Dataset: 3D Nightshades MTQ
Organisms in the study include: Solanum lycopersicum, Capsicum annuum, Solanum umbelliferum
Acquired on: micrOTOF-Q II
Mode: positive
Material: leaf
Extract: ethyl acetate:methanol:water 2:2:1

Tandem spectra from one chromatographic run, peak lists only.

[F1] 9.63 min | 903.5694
strong (>30%): 584.256 583.255 555.258 551.228
medium (5-30%): 861.555 626.267 625.265 597.271 593.242 585.261 582.247 565.243 556.262 552.233 537.246 524.234 523.232 495.234

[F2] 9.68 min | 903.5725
strong (>30%): 625.269 583.254
medium (5-30%): 903.565 900.542 899.538 626.270 607.255 597.271 593.250 589.243 584.259 565.243 555.260 551.228 549.245 529.221 523.234 487.216

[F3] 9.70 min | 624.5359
strong (>30%): 622.031
medium (5-30%): 624.537 623.032 558.014 540.007 477.991 253.198
weak (<5%): 606.531 475.992 455.986 415.971 413.979 393.968 331.955 291.942 287.956 267.940 157.103

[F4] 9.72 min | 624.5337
strong (>30%): 622.028
medium (5-30%): 624.534 623.032 606.530 540.004 477.990 253.193
weak (<5%): 607.510 558.019 475.996 455.983 415.978 413.976 393.972 351.963 331.950 290.926 109.104

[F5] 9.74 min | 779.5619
strong (>30%): 779.568 497.311
medium (5-30%): 523.319 498.312 331.265 313.290 147.119 133.103
weak (<5%): 666.507 525.376 339.285 201.159 184.070 165.092 145.124 109.107 93.069

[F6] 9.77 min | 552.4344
strong (>30%): 473.370 472.368 459.362 380.307 349.251 336.244 205.161 157.102 133.102 119.087
medium (5-30%): 457.347 321.220 283.205 209.133 187.150 159.120 121.104 105.072

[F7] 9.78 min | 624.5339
strong (>30%): 622.028
medium (5-30%): 624.534 623.031 558.021 540.004 477.988 455.982
weak (<5%): 606.529 541.020 475.993 415.969 413.971 393.972 331.955 289.947 287.952 253.200 157.102

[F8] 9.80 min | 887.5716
strong (>30%): 609.268 608.266 593.275 549.250 533.253
medium (5-30%): 887.570 884.520 611.280 610.276 594.282 592.272 576.258 575.258 550.256 534.260 515.245 473.228 459.214

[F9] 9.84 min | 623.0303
strong (>30%): 623.029 558.020 540.008 477.985 475.992 393.970
medium (5-30%): 541.006 455.986 415.974 413.979 395.971 351.964 331.957 289.944 274.936 229.920 157.101 125.993

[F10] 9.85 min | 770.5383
strong (>30%): 576.503 575.506 95.085
medium (5-30%): 731.291 601.524 600.511 583.866 578.519 577.508 339.133 337.269 337.122 313.269 263.241 147.116 113.002 109.105 107.087

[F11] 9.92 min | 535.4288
strong (>30%): 267.212 263.176 197.131 157.104 147.116 145.105 133.104 121.102 119.088 107.085 105.072 95.087
medium (5-30%): 235.150 213.164 193.101 134.106 123.114 109.104

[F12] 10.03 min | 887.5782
strong (>30%): 887.573 609.271 608.267 593.276 592.271 576.267 575.266 549.252 533.258 515.244
medium (5-30%): 869.560 610.276 594.282 550.251 547.267 516.243 473.235 459.221
